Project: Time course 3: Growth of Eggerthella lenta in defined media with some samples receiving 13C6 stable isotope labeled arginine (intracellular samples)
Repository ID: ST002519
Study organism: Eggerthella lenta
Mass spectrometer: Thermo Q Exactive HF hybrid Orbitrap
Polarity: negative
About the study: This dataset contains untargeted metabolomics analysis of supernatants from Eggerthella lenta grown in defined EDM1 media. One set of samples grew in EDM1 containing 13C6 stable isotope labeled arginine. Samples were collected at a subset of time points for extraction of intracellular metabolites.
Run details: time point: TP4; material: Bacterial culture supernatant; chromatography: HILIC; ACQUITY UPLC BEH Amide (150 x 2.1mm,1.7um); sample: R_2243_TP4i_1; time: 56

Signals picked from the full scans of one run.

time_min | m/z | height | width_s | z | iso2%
2.29 | 122.0248 | 1.2e4 | 33 | - | -
2.31 | 349.8675 | 8.0e4 | 57 | 1 | -
2.31 | 338.8595 | 3.8e4 | 44 | - | -
2.31 | 229.8743 | 2.2e4 | 27 | - | -
2.31 | 263.8897 | 2.1e4 | 31 | - | -
2.31 | 326.8304 | 1.6e4 | 18 | - | -
2.31 | 165.0013 | 1.5e4 | 48 | - | -
2.31 | 114.0196 | 1.4e4 | 17 | - | -
2.31 | 231.9996 | 1.4e4 | 6 | - | -
2.32 | 131.0714 | 7.5e4 | 20 | - | -
2.32 | 231.9970 | 2.3e4 | 23 | - | -
2.32 | 231.9182 | 1.7e4 | 4 | - | -
2.32 | 190.8885 | 1.5e4 | 29 | - | -
2.32 | 102.9334 | 1.4e4 | 6 | - | -
2.33 | 321.8722 | 1.4e4 | 14 | - | -
2.33 | 146.9970 | 1.4e4 | 9 | - | -
2.34 | 82.9542 | 3.7e4 | 10 | - | -
2.34 | 298.9431 | 2.1e4 | 30 | - | -
2.34 | 184.8899 | 1.6e4 | 9 | - | -
2.34 | 227.8946 | 1.5e4 | 28 | - | -
2.34 | 324.9381 | 1.4e4 | 4 | - | -
2.34 | 251.9482 | 1.4e4 | 7 | - | -
2.34 | 187.8887 | 1.4e4 | 22 | - | -
2.36 | 169.0177 | 1.8e5 | 7 | - | -
2.36 | 297.9537 | 7.0e4 | 6 | - | -
2.36 | 256.9504 | 6.3e4 | 5 | - | -
2.36 | 258.9506 | 4.5e4 | 5 | - | -
2.36 | 174.0157 | 2.3e4 | 5 | - | -
2.36 | 148.9390 | 1.9e4 | 52 | - | -
2.36 | 299.8664 | 1.7e4 | 25 | - | -
2.36 | 326.9036 | 1.6e4 | 17 | - | -
2.36 | 179.0075 | 1.5e4 | 5 | - | -
2.36 | 452.8637 | 1.4e4 | 4 | - | -
2.36 | 142.9442 | 1.3e4 | 40 | - | -
2.37 | 112.0171 | 7.9e4 | 6 | - | -
2.37 | 208.9187 | 2.9e4 | 5 | - | -
2.37 | 91.0002 | 1.8e4 | 7 | - | -
2.37 | 203.0927 | 1.7e4 | 14 | - | -
2.37 | 174.9562 | 1.6e4 | 18 | - | -
2.37 | 210.9163 | 1.5e4 | 6 | - | -
2.37 | 297.8694 | 1.5e4 | 29 | - | -
2.38 | 140.9861 | 5.5e4 | 9 | - | -
2.38 | 190.9768 | 3.4e4 | 26 | - | -
2.38 | 172.8679 | 3.3e4 | 21 | - | -
2.38 | 100.9461 | 2.2e4 | 30 | - | -
2.38 | 146.9414 | 2.1e4 | 17 | - | -
2.38 | 185.9477 | 2.0e4 | 35 | - | -
2.38 | 225.0129 | 1.4e4 | 4 | - | -
2.39 | 112.9886 | 3.4e4 | 9 | - | -
2.39 | 91.0075 | 2.1e4 | 5 | - | -
2.41 | 214.9403 | 1.7e4 | 23 | - | -
2.43 | 146.9715 | 2.5e4 | 18 | - | -
2.43 | 183.0333 | 2.2e4 | 10 | - | -
2.43 | 187.9082 | 1.8e4 | 26 | - | -
2.43 | 215.0049 | 1.5e4 | 9 | - | -
2.43 | 357.8266 | 1.4e4 | 23 | - | -
2.43 | 364.8738 | 1.4e4 | 31 | - | -
2.43 | 92.9200 | 1.4e4 | 78 | - | -
2.44 | 255.8223 | 1.6e5 | 31 | - | -
2.44 | 257.8194 | 1.5e5 | 31 | - | -
2.44 | 149.0278 | 1.1e5 | 20 | - | -
2.44 | 98.9491 | 5.3e4 | 157 | - | -
2.44 | 340.8364 | 2.9e4 | 26 | - | -
2.44 | 274.9863 | 1.7e4 | 10 | - | -
2.44 | 202.0908 | 1.6e4 | 11 | - | -
2.44 | 360.8812 | 1.6e4 | 25 | - | -
2.44 | 175.9812 | 1.5e4 | 12 | - | -
2.44 | 277.8769 | 1.2e4 | 27 | - | -
2.45 | 90.9881 | 5.4e4 | 21 | - | -
2.45 | 219.8456 | 4.9e4 | 30 | - | -
2.45 | 128.0176 | 4.9e4 | 8 | - | -
2.45 | 206.0823 | 4.7e4 | 5 | - | -
2.45 | 325.8623 | 2.4e4 | 18 | - | -
2.45 | 146.9063 | 2.2e4 | 14 | - | -
2.45 | 334.8637 | 1.8e4 | 20 | - | -
2.45 | 188.0752 | 1.8e4 | 15 | - | -
2.45 | 131.0826 | 1.7e4 | 48 | - | -
2.45 | 187.8147 | 1.6e4 | 37 | - | -
2.45 | 256.8222 | 1.6e4 | 24 | - | -
2.45 | 231.9182 | 1.5e4 | 19 | - | -
2.45 | 212.0634 | 1.5e4 | 10 | - | -
2.45 | 177.9032 | 1.4e4 | 31 | - | -
2.45 | 139.8728 | 1.3e4 | 29 | - | -
2.46 | 336.8590 | 9.8e4 | 67 | 1 | -
2.46 | 265.8774 | 6.5e4 | 31 | - | -
2.46 | 386.8416 | 6.1e4 | 91 | 1 | -
2.46 | 259.8163 | 4.9e4 | 31 | - | -
2.46 | 315.8335 | 4.4e4 | 19 | - | -
2.46 | 191.9285 | 3.2e4 | 7 | - | -
2.46 | 103.9202 | 3.2e4 | 38 | - | -
2.46 | 275.8799 | 3.0e4 | 29 | - | -
2.46 | 261.8926 | 2.9e4 | 30 | - | -
2.46 | 169.0507 | 2.9e4 | 35 | - | -
2.46 | 187.0614 | 2.5e4 | 4 | - | -
2.46 | 348.8595 | 2.3e4 | 41 | - | -
2.46 | 147.0662 | 2.3e4 | 4 | - | -
2.46 | 408.8235 | 2.2e4 | 11 | - | -
2.46 | 212.1291 | 1.8e4 | 7 | - | -
2.46 | 354.0317 | 1.7e4 | 8 | - | -
2.46 | 190.9181 | 1.7e4 | 32 | - | -
